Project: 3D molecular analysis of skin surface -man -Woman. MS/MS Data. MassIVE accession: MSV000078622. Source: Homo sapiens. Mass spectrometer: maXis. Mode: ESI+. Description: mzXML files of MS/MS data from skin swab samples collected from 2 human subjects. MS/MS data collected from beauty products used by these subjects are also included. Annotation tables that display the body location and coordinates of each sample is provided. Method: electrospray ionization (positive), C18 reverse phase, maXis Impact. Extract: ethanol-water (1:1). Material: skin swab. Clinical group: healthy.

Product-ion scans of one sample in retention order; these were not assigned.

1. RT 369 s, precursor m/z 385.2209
385.2233/718;
383.3001/593;
383.2103/609;
372.2408/562;
368.3382/874;
366.2023/749;
366.1566/531;
359.9073/421;
350.2803/656;
347.2400/578;
325.2260/999;
323.2335/562;
323.0474/375;
312.1835/671;
309.1492/281;
296.9199/656;
284.2591/468;
277.2661/562;
273.0799/656;
244.1297/734;
196.0928/515;
187.0717/437;
153.0229/468;
145.1070/687

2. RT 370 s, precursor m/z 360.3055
358.3005/845;
358.2026/346;
358.1537/845;
343.2755/653;
343.2350/365;
342.3285/634;
341.2614/557;
337.2255/999;
325.2617/596;
324.2037/423;
323.1403/557;
314.9040/596;
301.1943/787;
294.2439/500;
285.2733/903;
269.2478/749;
229.1421/845;
226.9931/711;
216.1306/903;
203.1788/730;
128.0007/96;
111.0842/903

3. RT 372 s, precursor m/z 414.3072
412.7466/566;
412.3405/400;
411.2549/477;
399.1634/533;
394.2164/533;
393.1936/422;
387.9663/411;
382.2562/610;
381.3229/500;
375.1992/610;
371.1618/821;
371.0704/400;
365.9927/477;
342.1076/433;
311.1188/533;
310.3039/477;
308.7223/533;
307.1995/999;
296.2890/388;
295.2602/821;
280.2333/577;
211.1447/488;
205.2008/500;
182.1609/632;
160.1299/566;
159.1190/411;
84.9654/677;
80.9649/411

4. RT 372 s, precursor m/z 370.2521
368.2961/585;
368.2453/671;
367.3761/642;
353.2623/628;
333.8824/585;
333.1506/999;
333.1010/728;
331.0880/628;
329.0595/828;
327.2141/685;
323.3192/599;
313.7643/714;
311.2522/614;
311.2030/642;
309.2085/728;
284.2623/685;
280.2266/542;
279.2290/657;
272.2614/542;
254.1724/642;
253.2245/614;
239.0379/799;
213.1449/571;
213.0200/585;
205.0668/699;
197.0247/571;
140.1420/742;
135.8845/742

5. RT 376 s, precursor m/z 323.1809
321.2386/980;
321.1905/659;
312.3382/490;
303.2150/772;
299.3253/697;
295.0810/584;
285.3137/885;
285.2801/716;
281.1203/659;
263.9777/641;
258.7941/659;
237.2260/999;
173.1217/622;
169.1150/396;
100.9938/565;
98.1027/377

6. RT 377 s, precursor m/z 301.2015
299.3528/386;
285.2901/326;
284.2307/425;
283.2260/791;
256.1754/336;
251.2365/475;
242.9587/257;
237.2137/435;
227.2361/583;
227.2001/475;
210.1944/495;
209.1929/692;
202.1334/148;
191.1788/880;
179.1516/465;
151.1135/336;
139.1073/415;
136.1236/425;
135.1303/999;
121.1030/435;
107.0089/455;
99.0531/406

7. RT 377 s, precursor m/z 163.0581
161.1100/646;
159.0914/360;
147.0939/368;
146.0879/248;
145.0686/225;
132.0697/323;
126.9513/255;
122.0571/293;
119.0655/240;
106.0394/413;
105.0350/999;
82.0105/383

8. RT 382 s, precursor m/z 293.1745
291.1150/419;
277.2148/999;
275.2086/456;
253.8268/358;
235.1767/543;
221.0357/382;
217.1003/185;
209.1541/444;
206.0085/580;
191.0286/370;
179.0714/530;
175.1097/432;
160.1337/543;
142.1234/456;
135.1154/555;
131.0904/506

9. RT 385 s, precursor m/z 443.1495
441.3541/374;
441.2412/210;
424.1440/266;
410.4273/251;
409.7474/272;
394.0664/261;
375.1570/256;
365.3053/287;
364.3109/528;
363.3131/999;
363.1883/215;
339.2461/261;
337.0283/195;
319.2845/302;
312.2890/231;
294.1553/225;
290.1955/246;
275.0733/210;
269.2258/195;
242.1436/200;
227.2001/210;
205.1296/195;
200.1407/328;
195.1152/241;
177.1169/195;
164.1568/200;
142.9366/389;
125.0680/292

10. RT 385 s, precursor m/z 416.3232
414.3556/999;
414.2649/404;
401.2835/380;
393.1504/368;
373.1552/357;
370.1663/452;
369.2173/571;
355.2856/809;
333.1476/416;
329.3377/428;
326.0879/440;
306.0669/166;
298.2794/642;
297.2776/428;
293.1833/523;
282.2861/559;
271.2543/452;
237.8057/321;
230.0227/368;
228.1491/380;
228.0439/214;
227.1281/404;
214.1398/583;
205.0213/321;
163.9911/678;
155.1128/761;
136.9328/559;
131.0927/476

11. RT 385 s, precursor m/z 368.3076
368.3084/226;
366.3089/356;
366.1440/500;
347.2214/328;
345.2038/520;
333.3227/335;
329.1866/383;
328.1974/294;
327.1983/999;
326.1778/240;
323.3622/363;
315.3740/349;
311.6879/280;
309.1631/349;
304.0924/308;
278.8159/315;
260.1566/274;
252.9460/240;
249.2185/267;
232.8263/260;
231.0501/370;
225.1498/342;
177.0084/212;
151.1673/260;
139.9889/301;
126.9491/233;
125.1370/226;
106.0497/308

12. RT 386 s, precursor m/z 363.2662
361.7108/882;
361.2416/450;
348.2571/649;
348.2311/500;
336.1851/999;
325.1580/483;
319.1461/549;
307.1824/666;
281.1606/733;
263.1121/266;
262.1444/766;
258.2727/183;
250.0899/566;
225.2784/350;
204.0821/400;
202.8954/599;
199.0695/500;
196.1236/666;
195.1287/882;
187.1426/816;
169.1928/583;
133.0820/816

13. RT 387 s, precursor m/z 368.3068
366.2231/629;
366.1426/999;
364.1488/456;
355.7175/456;
346.2161/925;
345.2139/382;
335.1896/481;
333.1377/382;
329.1924/986;
328.3527/530;
328.1976/679;
327.2024/752;
320.1638/567;
305.1000/518;
290.7452/444;
285.1384/604;
267.2247/592;
257.1400/481;
255.1032/629;
246.2303/444;
243.0148/395;
199.0920/370;
195.2105/481;
195.1771/666;
183.1375/691;
175.1572/481;
125.1349/432;
106.0764/826

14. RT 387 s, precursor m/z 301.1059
299.1782/783;
288.7430/566;
286.1818/649;
285.1659/500;
278.9888/799;
257.1448/616;
247.0898/816;
245.0791/649;
227.1222/383;
225.9091/416;
218.1838/932;
210.0762/300;
203.1052/749;
201.8676/999;
193.1886/600;
171.0098/500;
124.9946/666;
111.1200/583;
109.1026/649;
104.0365/899

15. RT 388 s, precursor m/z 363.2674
361.1167/417;
347.2401/430;
345.0813/557;
327.2751/506;
317.1722/392;
305.2598/619;
305.2076/544;
304.2765/316;
302.1417/468;
301.1386/948;
268.2276/582;
251.1293/367;
239.1304/999;
202.0769/63;
196.1236/506;
183.8087/316;
163.1512/392;
133.0873/569;
131.0882/544;
115.0393/784;
107.1037/544

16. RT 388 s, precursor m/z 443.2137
441.3794/132;
441.2556/185;
432.7789/205;
425.2968/165;
406.1566/201;
402.3112/152;
373.1631/165;
364.3119/152;
363.3088/999;
331.2187/144;
313.6588/173;
301.1531/177;
289.1866/165;
283.2643/156;
257.2469/349;
253.1741/197;
245.1446/156;
243.8407/144;
228.9676/205;
225.1171/140;
195.1159/397;
177.1091/193;
157.0697/169;
133.0912/397;
130.9993/201;
129.0545/148;
119.8422/140;
116.9513/189

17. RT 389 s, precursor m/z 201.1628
199.1172/826;
181.1606/903;
181.0186/788;
174.1577/730;
172.1151/903;
170.1001/999;
163.1425/730;
161.0943/884;
149.9050/346;
141.0908/845;
134.0764/960;
131.1156/845;
124.8701/538;
117.8484/826;
107.0914/788;
97.0784/691

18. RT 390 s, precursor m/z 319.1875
317.2088/999;
317.1191/640;
302.2214/609;
301.2155/546;
301.1394/562;
297.9085/422;
286.8759/562;
205.9915/827;
170.0508/718;
143.1003/234;
134.9975/562;
125.1037/858

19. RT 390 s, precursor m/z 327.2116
327.2085/955;
325.3264/856;
325.2800/373;
325.2378/856;
309.2333/417;
285.2789/384;
281.2239/373;
279.2715/494;
269.1183/670;
261.2108/527;
235.2112/604;
218.2132/461;
217.1969/329;
217.1268/417;
198.0823/494;
183.1052/626;
179.1517/538;
176.1305/527;
174.1367/439;
169.1307/362;
159.1217/307;
152.1527/384;
152.0300/384;
149.1384/428;
140.9868/461;
135.0530/450;
127.1104/417;
105.0764/999

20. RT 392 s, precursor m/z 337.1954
335.2221/600;
334.3299/866;
322.2930/450;
320.2276/966;
319.2809/266;
295.1836/616;
273.0963/850;
244.9966/633;
212.0509/433;
207.1106/999;
189.9189/83;
166.9994/633;
135.0434/733;
119.0873/550;
114.9518/982

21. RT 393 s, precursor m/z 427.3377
425.2967/58;
407.7301/72;
405.2102/62;
379.7388/69;
372.1676/46;
371.1547/59;
357.2276/44;
352.1600/65;
340.8351/57;
337.1926/56;
337.0135/57;
330.0820/48;
327.2821/47;
326.3322/68;
325.3279/260;
325.1253/47;
324.3249/999;
324.2610/64;
323.8239/53;
319.2275/52;
294.2371/49;
268.0579/53;
256.1275/61;
220.2197/49;
186.9628/56;
137.1285/51;
133.1056/46;
109.1025/47

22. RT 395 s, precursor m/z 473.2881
471.3406/581;
470.3904/618;
462.2419/890;
460.3013/835;
457.3768/726;
441.2744/872;
437.3698/690;
433.2589/726;
428.2649/563;
427.2646/618;
416.2496/635;
415.2513/618;
414.7121/708;
398.1460/726;
383.1555/781;
379.1689/854;
373.2165/908;
372.1945/999;
352.2384/781;
337.2364/654;
319.2097/654;
317.2073/672;
313.1581/835;
299.2184/690;
241.1410/872;
193.1552/726;
173.1189/563;
107.0851/654

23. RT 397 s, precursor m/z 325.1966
323.3516/389;
323.2558/999;
323.1870/500;
304.3008/888;
294.2169/352;
286.2755/592;
285.2733/592;
281.2038/703;
280.0869/610;
271.1299/740;
247.0553/740;
225.0514/536;
218.9606/370;
211.1651/777;
206.1228/536;
195.1437/352;
192.0919/777;
181.0882/814;
172.1490/573;
149.1019/833;
145.1071/869;
139.8524/943;
137.1309/721;
121.9957/833;
121.1004/573;
103.0563/814

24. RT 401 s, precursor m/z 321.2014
319.2264/999;
301.0669/500;
285.2332/414;
284.8401/542;
279.2317/319;
276.2498/202;
276.1275/319;
274.0578/170;
273.1525/361;
236.8493/85;
209.0708/308;
207.8868/414;
187.0093/478

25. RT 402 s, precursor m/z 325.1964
323.1728/608;
323.1429/695;
322.7365/782;
308.2751/652;
307.1649/579;
307.0184/709;
306.7221/738;
305.2738/709;
277.1521/680;
269.1901/724;
267.1661/825;
265.1441/854;
249.0867/811;
243.2320/709;
241.0795/695;
235.2134/666;
224.1279/782;
223.2428/623;
217.1092/579;
216.1279/999;
202.1420/680;
199.0442/579;
193.2024/564;
171.0150/593;
139.1849/709;
134.0396/652;
133.0873/623;
128.1179/637

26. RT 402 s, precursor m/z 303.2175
301.1256/156;
301.0462/164;
286.2473/355;
285.2415/999;
283.0124/160;
249.1872/190;
248.1390/190;
247.2275/151;
241.0703/147;
233.0330/195;
229.2224/251;
224.0643/160;
219.2081/173;
211.2068/943;
195.1243/268;
171.1035/160;
152.0619/186;
139.0722/203;
138.1349/182;
137.1356/238;
135.0021/182;
127.1533/238;
123.1187/441;
115.0564/221;
111.1158/203;
109.0972/134;
97.1059/190;
95.0889/186

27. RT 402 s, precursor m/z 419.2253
417.4326/254;
417.3755/587;
416.3735/999;
415.3492/132;
415.2073/63;
403.2020/211;
385.2392/275;
378.0347/127;
374.7527/301;
374.2674/270;
373.7600/301;
373.2533/248;
357.2957/206;
357.1490/254;
345.2108/190;
333.1812/222;
325.2332/211;
312.3103/122;
269.1607/180;
250.1495/159;
213.1713/201;
205.9972/264;
178.2074/180;
153.1264/95

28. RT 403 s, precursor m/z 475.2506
473.3334/671;
473.2391/785;
472.5129/628;
464.2987/771;
445.2766/642;
441.8354/885;
439.6752/628;
433.2470/657;
431.1534/742;
426.3236/585;
413.2184/756;
387.2065/557;
384.2164/628;
352.2687/799;
324.6844/771;
323.2336/657;
322.7222/842;
322.2183/742;
321.1938/728;
292.1953/714;
229.1544/714;
203.1847/599;
185.1306/642;
173.0747/585;
135.1201/657;
131.0062/699;
124.0907/999;
112.0324/557

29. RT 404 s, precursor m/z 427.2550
427.2595/634;
425.3600/877;
425.3152/526;
425.2711/567;
425.2162/675;
424.2794/837;
420.7938/500;
409.3273/540;
405.2305/594;
381.2648/486;
371.2316/513;
345.2143/823;
341.0815/567;
333.2719/472;
331.1751/580;
324.3342/999;
321.2078/648;
311.2880/472;
287.1522/607;
280.2134/743;
267.1627/607;
238.8350/580;
223.1297/702;
215.2042/553;
197.2003/675;
170.0559/594;
159.1191/540;
125.0591/513

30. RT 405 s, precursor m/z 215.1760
213.1274/999;
202.0993/999;
199.0187/856;
197.0582/874;
195.1852/678;
193.1745/303;
179.1835/892;
151.0816/535;
146.0747/838;
123.1325/892;
118.0363/107;
117.0911/571;
116.0146/838

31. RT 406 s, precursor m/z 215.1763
206.0342/699;
195.1686/739;
194.9629/859;
187.0309/799;
181.1578/819;
174.9912/999;
143.1049/799;
127.0388/799

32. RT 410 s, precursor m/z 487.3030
485.7990/507;
478.0178/551;
477.1175/522;
473.3169/641;
470.3598/626;
445.8849/745;
444.1215/507;
440.2461/566;
431.3054/492;
431.2765/536;
407.3480/566;
381.1592/477;
378.9399/656;
371.2540/641;
354.2430/596;
329.2253/775;
324.9671/492;
317.2070/760;
290.1679/611;
283.2596/492;
271.1666/835;
243.7563/522;
240.9863/551;
228.9942/522;
188.1209/865;
165.0911/999;
131.0880/596;
129.0881/551

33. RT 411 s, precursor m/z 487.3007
485.3575/636;
485.2840/590;
485.2722/696;
476.7656/605;
470.3168/651;
468.3593/605;
446.2170/727;
443.2245/727;
428.3553/696;
425.0745/590;
401.7399/530;
398.1696/545;
382.2092/953;
352.2755/711;
345.2435/696;
333.1775/711;
277.1631/575;
271.1688/500;
256.2420/545;
229.8565/590;
222.1494/651;
217.1381/651;
214.1367/530;
181.9863/711;
174.0733/999;
166.0926/681;
146.0938/802;
124.0772/893

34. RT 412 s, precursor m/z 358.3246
356.2866/999;
341.3577/906;
340.3576/834;
338.2753/309;
336.0862/175;
323.3622/443;
322.3609/525;
310.3330/196;
297.2338/536;
295.2109/525;
279.2380/463;
254.0328/484;
243.1293/618;
241.1473/391;
239.2349/360;
239.0257/597;
223.1504/566;
211.2084/556;
196.2517/731;
186.0468/618;
141.1522/319;
120.0692/422

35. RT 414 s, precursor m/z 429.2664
427.3883/176;
427.2855/253;
427.2477/201;
427.0757/201;
409.2266/339;
407.2321/236;
401.1701/154;
398.3051/163;
387.1828/146;
386.1769/146;
383.1869/176;
365.1519/150;
349.1154/180;
348.1492/150;
315.8159/159;
313.7256/159;
312.2949/364;
311.2943/999;
311.0662/257;
309.2786/223;
264.2462/163;
262.9020/150;
254.2804/154;
221.7849/142;
191.8188/253;
163.1130/197;
115.0393/236;
88.0342/279

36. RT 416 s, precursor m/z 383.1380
381.3288/537;
381.2841/820;
381.2444/403;
370.1816/656;
366.3784/552;
364.3651/552;
343.2904/582;
343.1540/597;
342.1482/716;
340.2476/388;
338.1839/701;
325.2023/999;
323.2714/388;
322.2859/492;
319.2312/432;
299.1497/403;
291.1630/731;
257.0872/462;
239.1303/805;
237.9377/760;
227.0561/671;
219.0724/358;
218.0984/597;
195.1075/462;
142.9504/850;
135.0830/358;
131.0471/582;
111.0402/477

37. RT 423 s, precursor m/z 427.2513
425.2797/620;
425.2165/551;
394.3228/793;
386.1530/724;
385.1652/534;
377.2411/999;
361.3204/654;
344.7223/793;
329.1857/517;
325.3333/568;
324.3146/689;
315.1510/568;
315.0109/706;
311.3038/775;
311.0834/603;
283.7456/620;
281.2268/999;
269.3333/913;
237.1583/724;
231.2345/844;
230.1492/672;
221.1893/603;
205.2006/878;
190.0503/706;
155.0730/913;
135.1129/793;
125.1017/878;
109.9961/775

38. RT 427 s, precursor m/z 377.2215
375.1262/493;
357.2465/657;
350.1648/753;
335.9695/465;
335.1383/643;
331.2221/452;
306.8404/534;
271.2707/616;
269.8859/260;
267.7616/137;
259.9191/356;
259.2553/725;
213.0374/589;
211.7815/561;
211.1014/643;
211.0609/233;
204.0649/493;
199.0497/917;
195.1769/520;
183.2128/479;
171.0383/616;
153.1337/520;
117.0941/999

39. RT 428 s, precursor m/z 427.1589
425.2885/453;
425.2578/515;
425.2023/609;
424.3327/609;
424.2589/749;
412.3125/359;
391.2428/500;
386.2318/812;
386.1849/609;
385.2312/827;
383.3390/687;
380.0727/624;
373.3591/343;
336.3199/531;
335.0437/874;
333.2646/312;
325.3230/546;
309.2822/999;
307.1299/577;
301.9999/500;
289.1083/687;
250.1211/796;
247.2431/515;
242.1003/827;
189.0642/624;
167.1126/687;
151.0964/640;
121.1070/874

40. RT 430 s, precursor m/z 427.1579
425.3584/999;
425.2958/370;
422.3631/180;
413.3397/359;
411.3311/404;
409.3315/370;
407.2845/449;
403.0821/292;
385.2547/326;
385.2234/326;
384.3177/539;
365.2814/348;
365.1977/314;
355.4171/471;
354.2175/528;
351.2086/539;
327.3868/146;
324.1897/326;
309.9897/157;
303.2290/438;
273.1918/584;
272.3109/415;
270.0855/146;
196.0372/460;
195.0742/404;
167.1049/494;
126.8819/483;
117.0740/236

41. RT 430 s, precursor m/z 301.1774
294.9411/999;
285.1698/749;
285.0450/660;
284.1787/856;
177.1276/928;
173.0901/767;
165.1605/606;
156.9924/963;
137.1682/892;
131.0905/731

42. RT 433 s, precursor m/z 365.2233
363.2834/695;
363.1772/941;
353.3117/521;
352.0260/362;
345.2072/681;
344.1836/652;
331.2768/507;
326.1996/492;
326.1652/594;
318.1087/594;
308.3241/246;
307.1789/464;
306.9173/290;
303.1598/333;
301.1498/550;
296.9852/623;
285.1349/999;
263.9489/377;
257.1034/608;
251.0439/579;
216.0256/536;
214.1458/290;
207.0354/608;
195.1076/377;
195.0048/840;
184.8924/623;
151.0207/637;
149.8514/464

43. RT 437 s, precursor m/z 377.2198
375.2470/543;
374.7638/308;
372.2213/867;
367.7462/793;
358.2779/734;
357.2840/617;
337.0829/397;
336.2430/529;
331.2220/426;
318.7547/999;
313.9582/308;
312.7392/602;
311.3013/661;
311.1925/588;
295.0091/617;
293.2138/558;
286.1613/455;
258.2340/514;
242.8780/426;
240.1963/661;
227.1280/323;
222.0872/940;
190.9680/485;
175.0437/646;
168.0890/500;
160.1399/779;
133.0849/749;
115.9332/808

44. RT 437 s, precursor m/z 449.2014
447.3328/89;
445.3013/60;
428.3762/66;
413.2786/63;
413.2098/73;
405.2502/65;
399.7083/58;
370.2976/131;
369.2959/999;
369.2400/88;
357.6979/81;
323.2332/63;
323.1796/65;
319.2310/60;
314.9993/73;
305.1830/83;
299.1255/68;
299.0084/60;
295.2143/83;
281.2403/61;
219.8595/71;
217.0239/68;
213.0896/78;
179.1036/80;
177.1645/60;
172.1906/94;
135.0020/56;
119.0894/76

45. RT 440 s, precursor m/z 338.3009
322.3215/706;
321.3154/758;
304.3075/586;
303.2985/620;
301.7749/896;
299.1495/534;
290.2462/551;
268.2762/740;
253.2467/517;
241.2384/844;
233.0814/672;
226.2261/413;
219.2049/551;
198.8615/155;
195.1713/844;
191.1605/999;
184.1703/723;
177.1804/930;
170.1569/672;
156.1355/689;
132.1040/103;
125.1348/740;
114.0976/672;
112.1081/327;
111.1220/758

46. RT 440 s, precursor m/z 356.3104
354.3091/84;
339.3428/291;
338.3420/999;
321.3170/210;
304.3005/75;
303.3082/146;
299.2494/54;
296.2976/67;
293.0979/76;
278.1847/58;
268.2614/63;
267.2439/62;
264.8190/63;
251.1449/61;
245.0633/65;
233.2272/54;
212.1987/76;
198.1829/63;
173.8136/54;
169.2081/70;
163.1459/117;
149.1309/57;
140.1160/57;
138.1371/57;
136.0863/53;
121.1025/60;
111.1199/69;
111.0842/65

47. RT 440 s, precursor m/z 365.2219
363.2934/760;
363.1729/599;
350.2801/820;
340.2180/840;
325.2222/660;
299.1943/620;
292.0766/500;
285.2833/879;
277.2162/999;
274.7992/100;
253.0852/800;
245.1973/780;
239.8725/120;
221.1510/400;
189.0284/740;
172.1018/200;
120.0928/840

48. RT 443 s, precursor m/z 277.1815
275.1179/646;
255.1349/823;
236.1544/784;
219.1727/686;
151.0964/999;
149.0290/882;
119.0201/882;
105.0764/921;
100.9938/823;
95.0886/744

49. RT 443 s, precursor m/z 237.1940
220.2156/999;
219.2095/340;
211.2635/165;
201.7856/360;
191.0121/309;
180.1387/433;
163.1512/525;
149.1335/546;
140.1162/494;
135.1178/154;
123.1149/103;
121.1048/443;
109.1088/288

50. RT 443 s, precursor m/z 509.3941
507.3491/612;
507.3313/438;
507.0841/361;
501.2924/322;
491.4355/271;
473.4354/329;
442.1993/335;
441.2121/284;
436.0227/297;
353.2629/316;
350.7658/387;
324.0212/329;
255.2340/999;
239.2351/503;
238.2234/303;
237.2212/941;
219.2142/438;
212.1322/290;
209.1542/361;
200.1717/335;
177.1594/271;
171.1387/316;
153.1338/303;
149.1359/470;
147.1134/309;
146.0965/303;
141.8625/271;
107.0872/264

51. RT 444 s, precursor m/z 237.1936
235.1738/345;
220.2166/409;
219.2090/999;
201.7828/191;
192.0037/454;
189.9986/336;
166.1724/372;
163.1487/291;
157.9740/309;
156.8852/427;
156.0488/409;
153.1289/345;
149.9416/263;
149.1384/427;
135.1188/391;
132.8831/418;
125.1394/436;
123.1172/254;
121.1035/881;
118.0775/481;
109.1047/318;
107.0935/418;
91.0606/418;
84.0836/336
